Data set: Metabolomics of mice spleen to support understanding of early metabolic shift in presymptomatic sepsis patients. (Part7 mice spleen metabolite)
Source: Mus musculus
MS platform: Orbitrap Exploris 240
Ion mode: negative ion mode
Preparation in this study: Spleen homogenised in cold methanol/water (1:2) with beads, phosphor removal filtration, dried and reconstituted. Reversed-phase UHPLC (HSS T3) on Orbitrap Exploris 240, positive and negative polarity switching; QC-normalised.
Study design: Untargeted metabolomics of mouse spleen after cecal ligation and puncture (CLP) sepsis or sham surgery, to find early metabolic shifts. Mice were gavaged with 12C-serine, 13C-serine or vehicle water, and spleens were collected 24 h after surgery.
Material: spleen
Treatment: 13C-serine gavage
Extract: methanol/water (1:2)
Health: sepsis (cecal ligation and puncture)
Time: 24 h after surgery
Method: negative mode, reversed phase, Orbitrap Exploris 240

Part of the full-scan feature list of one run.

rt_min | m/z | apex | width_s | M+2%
4.36 | 343.235 | 8.3e4 | 3 | -
4.36 | 238.858 | 7.4e4 | 5 | -
4.36 | 248.887 | 6.6e4 | 4 | -
4.37 | 162.839 | 3.3e5 | 6 | -
4.37 | 160.842 | 3.2e5 | 6 | -
4.37 | 102.949 | 2.9e5 | 6 | -
4.37 | 132.868 | 2.4e5 | 5 | -
4.37 | 134.865 | 2.2e5 | 5 | -
4.37 | 395.241 | 2.1e5 | 3 | -
4.37 | 336.859 | 1.7e5 | 6 | -
4.37 | 136.910 | 1.6e5 | 5 | -
4.37 | 155.874 | 1.5e5 | 4 | -
4.37 | 170.871 | 1.3e5 | 6 | -
4.37 | 128.878 | 1.0e5 | 5 | -
4.37 | 183.848 | 1.0e5 | 6 | -
4.37 | 164.836 | 1.0e5 | 6 | -
4.37 | 157.872 | 9.3e4 | 5 | -
4.37 | 187.861 | 9.0e4 | 6 | -
4.37 | 137.036 | 9.0e4 | 3 | -
4.37 | 136.863 | 8.1e4 | 5 | -
4.37 | 138.907 | 6.5e4 | 5 | -
4.37 | 326.830 | 6.3e4 | 5 | -
4.37 | 185.845 | 6.3e4 | 5 | -
4.38 | 341.984 | 4.9e5 | 3 | -
4.38 | 362.042 | 4.1e5 | 3 | -
4.38 | 352.013 | 4.0e5 | 3 | -
4.38 | 343.981 | 2.9e5 | 3 | -
4.38 | 407.009 | 1.7e5 | 3 | -
4.38 | 354.010 | 1.1e5 | 2 | -
4.38 | 396.980 | 9.7e4 | 3 | -
4.38 | 362.012 | 9.2e4 | 3 | -
4.39 | 244.130 | 4.6e5 | 3 | -
4.39 | 315.204 | 4.1e5 | 3 | -
4.39 | 524.135 | 2.5e5 | 2 | -
4.39 | 376.079 | 2.3e5 | 3 | -
4.39 | 340.076 | 1.9e5 | 3 | -
4.39 | 317.044 | 1.9e5 | 3 | -
4.39 | 488.158 | 1.8e5 | 2 | -
4.39 | 307.016 | 1.3e5 | 3 | -
4.39 | 319.045 | 8.5e4 | 3 | -
4.39 | 526.131 | 7.9e4 | 3 | -
4.39 | 264.057 | 7.8e4 | 3 | -
4.39 | 401.215 | 6.6e4 | 2 | -
4.40 | 345.214 | 2.7e5 | 3 | -
4.40 | 358.047 | 2.6e5 | 3 | -
4.40 | 232.931 | 2.4e5 | 5 | -
4.40 | 220.129 | 2.4e5 | 3 | -
4.40 | 497.111 | 1.8e5 | 3 | -
4.40 | 443.232 | 1.7e5 | 3 | -
4.40 | 218.117 | 1.5e5 | 3 | -
4.40 | 229.937 | 1.3e5 | 5 | -
4.40 | 487.082 | 1.2e5 | 3 | -
4.40 | 452.113 | 1.1e5 | 3 | -
4.40 | 312.042 | 8.9e4 | 3 | -
4.40 | 143.119 | 8.7e4 | 3 | -
4.40 | 407.157 | 8.4e4 | 3 | -
4.40 | 245.060 | 8.1e4 | 3 | -
4.40 | 155.119 | 8.0e4 | 3 | -
4.40 | 325.082 | 6.7e4 | 3 | -
4.40 | 243.116 | 6.6e4 | 3 | -
4.40 | 285.107 | 6.3e4 | 3 | -
4.40 | 189.940 | 6.1e4 | 3 | -
4.41 | 325.997 | 3.9e5 | 3 | 11
4.41 | 461.065 | 3.2e5 | 3 | -
4.41 | 506.063 | 2.6e5 | 3 | -
4.41 | 215.104 | 2.5e5 | 6 | -
4.41 | 191.020 | 1.9e5 | 4 | -
4.41 | 188.941 | 1.8e5 | 5 | -
4.41 | 460.057 | 1.8e5 | 3 | -
4.41 | 483.928 | 1.7e5 | 3 | -
4.41 | 367.000 | 1.6e5 | 3 | -
4.41 | 451.036 | 1.0e5 | 3 | -
4.41 | 157.931 | 1.0e5 | 3 | -
4.41 | 185.947 | 9.6e4 | 5 | -
4.41 | 143.952 | 9.5e4 | 5 | -
4.41 | 383.123 | 8.7e4 | 3 | -
4.41 | 305.939 | 8.6e4 | 4 | -
4.41 | 307.937 | 7.7e4 | 3 | -
4.41 | 175.942 | 7.3e4 | 7 | -
4.41 | 334.005 | 7.1e4 | 4 | -
4.41 | 243.099 | 6.8e4 | 14 | -
4.41 | 425.922 | 6.5e4 | 4 | -
4.41 | 163.040 | 6.2e4 | 3 | -
4.43 | 324.989 | 4.3e5 | 4 | -
4.43 | 302.136 | 3.1e5 | 3 | -
4.43 | 323.113 | 1.8e5 | 2 | -
4.43 | 229.083 | 1.3e5 | 3 | -
4.43 | 315.968 | 1.1e5 | 3 | -
4.43 | 370.994 | 9.4e4 | 3 | -
4.43 | 437.922 | 6.3e4 | 4 | -
4.44 | 359.230 | 7.3e4 | 3 | -
4.45 | 231.099 | 3.7e5 | 3 | -
4.45 | 349.988 | 2.9e5 | 3 | -
4.45 | 213.088 | 2.0e5 | 3 | -
4.45 | 339.959 | 1.9e5 | 3 | -
4.45 | 329.930 | 1.1e5 | 2 | -
4.45 | 731.383 | 6.4e4 | 3 | -
4.45 | 294.961 | 6.2e4 | 3 | -
4.45 | 304.990 | 6.0e4 | 3 | -
4.46 | 653.317 | 5.2e5 | 3 | -
